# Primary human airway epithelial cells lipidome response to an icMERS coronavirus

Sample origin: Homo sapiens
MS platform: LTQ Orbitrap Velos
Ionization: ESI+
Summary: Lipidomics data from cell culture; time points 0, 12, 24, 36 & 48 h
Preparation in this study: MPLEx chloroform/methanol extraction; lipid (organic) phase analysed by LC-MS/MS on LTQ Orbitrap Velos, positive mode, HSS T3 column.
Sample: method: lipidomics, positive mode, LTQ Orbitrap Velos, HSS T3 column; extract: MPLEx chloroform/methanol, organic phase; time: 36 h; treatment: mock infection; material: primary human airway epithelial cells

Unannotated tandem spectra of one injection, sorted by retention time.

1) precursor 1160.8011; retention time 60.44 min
strong (>30%): 998.8934 999.7837
medium (5-30%): 656.7898 674.8004 1142.9366

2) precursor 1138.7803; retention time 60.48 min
strong (>30%): 498.4562 1078.9170 1121.1079
medium (5-30%): 525.3687 534.5673 536.2372 550.2795 552.5262 616.6802 618.6442 634.1947 644.9296 651.6785 652.7805 800.6321 814.8895 817.8083 879.0659 976.8885 979.8868 981.0427 995.8928 997.9443 1020.7123 1027.3234 1049.9691 1050.9020 1065.0601 1081.2094 1095.2318 1102.9139 1121.7397 1122.6056
weak (<5%): 579.3236

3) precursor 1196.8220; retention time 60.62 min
strong (>30%): 710.6036 872.9957 1034.9403
medium (5-30%): 378.3712 385.2791 487.3145 495.7916 570.7937 594.5240 605.6216 616.7709 634.8625 692.8669 814.4750 815.2352 845.4883 854.9955 934.8010 959.0110 982.0758 998.9080 1017.0756 1119.1061 1120.7864 1136.3550 1153.2404 1179.1954
weak (<5%): 370.2964 837.1494 1160.4340 1161.1664

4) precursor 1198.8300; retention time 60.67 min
strong (>30%): 712.8231 875.0330 1036.9531 1037.9082 1180.9406
medium (5-30%): 328.2605 369.3304 522.4448 540.6196 585.5721 599.3621 601.7332 604.8455 636.7579 638.6188 651.0616 685.7432 692.6620 710.9592 711.7057 714.6152 752.5687 815.8804 845.7849 853.5372 857.1227 874.0310 914.7949 935.6166 946.8424 999.6855 1001.9556 1018.9482 1027.1957 1054.0636 1123.1207

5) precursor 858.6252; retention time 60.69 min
strong (>30%): 673.6886
medium (5-30%): 184.0057 196.1898
weak (<5%): 840.9609

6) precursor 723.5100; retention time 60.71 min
strong (>30%): 184.0731 371.0469 372.0502 373.0431
medium (5-30%): 146.9820 185.0762 186.0778 599.5005 608.3861 680.4636
weak (<5%): 95.0859

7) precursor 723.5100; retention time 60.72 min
strong (>30%): 371.0449 372.0320 373.0533 664.6301
medium (5-30%): 184.0567 599.6907 663.5675 667.6377 679.6035 680.6561 704.7820 705.7585 706.6207
weak (<5%): 185.0522 624.7792 625.6511 665.6964

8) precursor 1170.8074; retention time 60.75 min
strong (>30%): 666.8011 683.7916 684.8451 846.8246 990.9083 1008.9510 1126.9966 1153.0074
medium (5-30%): 328.1996 378.4327 419.2679 427.2702 456.4813 462.3506 516.2823 542.5479 547.2865 568.3683 605.1510 616.5693 626.6500 629.6066 682.8423 762.9569 786.4438 808.6118 826.8020 845.8047 954.8292 985.7292 1008.0819 1011.1138 1071.1168 1111.0583 1133.8188 1138.4044

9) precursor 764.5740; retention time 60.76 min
strong (>30%): 184.0236 579.7004 623.7410 665.5547 721.6047
medium (5-30%): 185.0538 186.0372 292.2711 293.3386 294.2824 390.4161 578.7076 584.6268 623.0591 640.7178 641.6836 663.5807 664.5909 706.7871 720.5299 746.7108 747.7214
weak (<5%): 295.3631 400.3881 577.5868 639.8015

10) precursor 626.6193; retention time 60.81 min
strong (>30%): 608.6986
medium (5-30%): 568.6107 570.4815 609.4270

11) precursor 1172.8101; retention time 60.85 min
strong (>30%): 668.7444 686.7809 848.8888 1010.8230 1011.9338 1155.1179
medium (5-30%): 477.5020 509.1893 548.5200 560.6946 564.2799 630.7507 632.6844 645.7455 650.8917 656.7671 669.5273 680.7558 684.6990 685.7694 813.1350 825.6383 846.9708 847.7896 929.1659 930.1455 1009.8147 1041.4391 1077.4347 1083.4208 1085.2395 1091.0723 1092.3936 1113.1713 1128.8304 1134.7506

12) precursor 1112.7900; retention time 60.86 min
strong (>30%): 498.5309 864.4756 1095.1511
medium (5-30%): 297.2627 363.0154 448.3375 572.8665 624.8414 626.7914 657.6999 699.0767 754.8704 759.8096 768.6453 778.1128 788.9447 790.7517 800.7903 802.9714 811.6532 829.8651 830.6512 856.6996 884.7520 906.9780 934.8865 950.9113 990.6014 1006.0828 1019.9780 1053.0527 1053.8928 1055.2354 1069.2240 1079.8146 1085.0500

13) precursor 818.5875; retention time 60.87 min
strong (>30%): 156.1382 184.0731
medium (5-30%): 185.0769 186.0774 633.5756

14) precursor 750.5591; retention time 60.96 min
strong (>30%): 184.0101 707.5265
medium (5-30%): 185.0321 186.0352 361.3146 390.3569 609.6735 663.5997 732.7521

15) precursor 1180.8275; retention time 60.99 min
strong (>30%): 694.8385 856.8922 1163.0717
medium (5-30%): 269.1949 271.2416 327.1200 328.4086 483.3448 498.4658 504.8470 568.5442 570.5818 578.5148 592.4033 604.4546 622.4274 651.7544 656.7568 674.7754 676.7253 694.1650 712.9534 806.7623 838.7043 852.6416 857.7012 881.8063 981.2191 1018.9943 1100.4861 1122.3273 1123.1525 1138.2202 1142.9529 1158.6501 1162.2947

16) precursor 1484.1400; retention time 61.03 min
strong (>30%): 392.3129 730.6332 754.6110
medium (5-30%): 363.2802 364.2920 367.3633 589.6230 613.6971 780.7916 976.8617 980.8796
weak (<5%): 755.7585 1004.9624

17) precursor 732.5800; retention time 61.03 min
strong (>30%): 184.0732 368.3243 369.3271
medium (5-30%): 339.2895 340.2929 341.2956 364.2609 365.2647 367.3210

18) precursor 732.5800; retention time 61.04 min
strong (>30%): 184.0434 364.2961 365.2907 366.2974 368.3291 393.3340 713.6987 714.6852
medium (5-30%): 340.4148 367.3563 369.3444 392.3269 394.2996

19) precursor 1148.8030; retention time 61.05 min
strong (>30%): 643.6140 644.6882 661.7740 662.7539 986.9304 1130.8806
medium (5-30%): 360.1481 506.5185 511.4414 522.4845 536.4358 544.5043 545.3822 546.4700 560.5486 588.4299 606.6250 626.6240 645.9453 646.8489 660.7498 822.7822 824.0210 824.8156 957.0223 984.9492 985.9132 987.8912 1003.9567 1016.7262 1054.7634 1089.8979 1104.9978 1109.9512 1113.0250
weak (<5%): 591.5070

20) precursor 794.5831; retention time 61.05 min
strong (>30%): 146.9816 164.0081 184.0730 653.5477 735.5295
medium (5-30%): 120.9661 307.2995 405.3312 589.5558 611.5353 631.5664 670.6122 751.5273
weak (<5%): 95.0856 279.2685

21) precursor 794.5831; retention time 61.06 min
strong (>30%): 653.6559 735.6472 751.6060
medium (5-30%): 390.3143 609.6816 614.7714 639.6732 670.7117 671.6150 776.6348
weak (<5%): 183.9979

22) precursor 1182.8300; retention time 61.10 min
strong (>30%): 406.2740 582.3848 695.2937 695.9522 696.6812 751.7007 883.9136 1020.0779 1020.9143 1123.0615 1124.1505 1147.1418 1165.2122
medium (5-30%): 443.7483 579.7452 678.8143 814.0308 856.9082 858.2784 858.8962 931.2117 949.9435 1148.2708

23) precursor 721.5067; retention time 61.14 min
strong (>30%): 184.0560
medium (5-30%): 371.1887 580.6211 663.5563 664.5177 703.6151 704.6373

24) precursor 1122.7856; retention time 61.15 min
strong (>30%): 617.7511 618.6940 634.7653 635.7943 636.8165 960.8948 1062.8181 1104.9114
medium (5-30%): 364.7784 481.3083 510.6612 520.2722 534.3873 537.5281 546.4495 548.3652 562.3352 605.7915 608.5488 712.9071 744.6487 762.6989 780.9163 783.6155 784.9153 838.9548 840.7125 880.7975 929.2358 960.2373 1004.9126 1023.8998 1036.1595 1064.9117 1077.0052 1105.6638

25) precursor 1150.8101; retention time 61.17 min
strong (>30%): 522.3788 524.8175 540.4742 1132.9340 1134.1147
medium (5-30%): 391.2697 470.4055 477.4263 479.3919 523.1924 562.3270 564.4973 591.4070 628.5239 632.5574 662.9202 663.7241 664.8303 723.9581 798.4890 814.7927 824.7051 826.8837 831.9624 838.9244 858.9196 988.9377 1053.1598 1065.8295 1092.9216 1107.2260 1108.0547 1109.1671 1116.0062 1123.1956
weak (<5%): 468.8792

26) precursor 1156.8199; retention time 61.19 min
strong (>30%): 669.7945 670.8053 994.8147 1044.8689 1138.7867
medium (5-30%): 283.0150 324.7602 369.4210 445.4506 500.8909 558.8673 570.3855 618.3849 630.8152 662.6675 668.8181 731.5087 774.6975 787.7396 818.6526 831.9822 832.9968 900.9601 916.9854 931.0823 940.9097 995.7296 1027.8113 1069.0822 1123.0028 1139.9438

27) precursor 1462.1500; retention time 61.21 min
strong (>30%): 392.3331 730.6023 731.6615 732.6904 982.9818
medium (5-30%): 339.2992 340.3557 364.2639 393.4182 394.3675 589.7241 590.6914 591.6469 713.6226 954.0138 955.0411 981.9875
weak (<5%): 981.0698

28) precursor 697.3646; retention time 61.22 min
strong (>30%): 323.3428 678.8407 680.2432
medium (5-30%): 305.3547 311.3737 312.3230 340.0532

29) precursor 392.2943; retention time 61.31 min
strong (>30%): 294.3161 392.2933
medium (5-30%): 295.3196

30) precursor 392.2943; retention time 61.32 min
strong (>30%): 113.1144 149.0391 150.0387 279.1968 280.2222 374.3767

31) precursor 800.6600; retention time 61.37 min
strong (>30%): 184.0387 659.6749
medium (5-30%): 657.7458 658.8619

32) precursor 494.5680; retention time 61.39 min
strong (>30%): 494.5670
medium (5-30%): 439.2041
weak (<5%): 327.0789 383.1414

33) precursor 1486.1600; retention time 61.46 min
strong (>30%): 730.6461 756.6964 1007.0906
medium (5-30%): 339.3598 364.2534 367.3612 390.2826 392.3127 393.3871 418.3057 589.7224 615.6262 754.7480 755.9277 978.9701
weak (<5%): 712.7471 952.9766

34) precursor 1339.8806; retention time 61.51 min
strong (>30%): 1322.1741 1323.0072
medium (5-30%): 528.5013 639.7787 665.5452 703.0455 811.9539 1027.7552 1119.0052 1137.0309 1162.3270 1178.1664 1204.2744 1283.5005 1303.4161 1304.1219
weak (<5%): 384.1775

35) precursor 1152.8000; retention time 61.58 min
strong (>30%): 648.8269 666.6871 828.9625 990.9606 1135.2612
medium (5-30%): 440.6866 523.5068 552.7806 565.7559 592.4528 630.8552 652.5321 760.3274 784.5962 811.0354 851.1512 911.1963 972.4010 1012.1338 1021.2196 1081.3514 1088.1906 1108.3627 1116.2319 1117.9806 1134.4795
weak (<5%): 774.8741 957.0118 973.2234 1119.0709 1143.6637

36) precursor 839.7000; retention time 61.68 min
strong (>30%): 183.9924 780.6831
medium (5-30%): 656.6683 779.7050 821.7848

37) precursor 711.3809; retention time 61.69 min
strong (>30%): 337.3598 694.2928
medium (5-30%): 319.3851 337.9886 340.0443 612.7355 692.7870
weak (<5%): 577.7190 665.5068

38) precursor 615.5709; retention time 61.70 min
strong (>30%): 279.3255 307.3598 597.6641
medium (5-30%): 262.3023 289.3170 305.3761 541.7007 557.5958 579.6910 596.7413 598.4771
weak (<5%): 265.2950 333.3618

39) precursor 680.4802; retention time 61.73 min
strong (>30%): 662.7571
medium (5-30%): 310.3788 384.3894 619.8086 620.7345 622.7348 624.4342 644.5831 645.6575 661.9440 663.7286

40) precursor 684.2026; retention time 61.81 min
strong (>30%): 221.0843 225.0429 341.0180 355.0703 359.0287 429.0890
medium (5-30%): 149.0449 167.0554 223.0635 239.0948 281.0513 285.0097 299.0619 400.9850 418.9955 475.0033
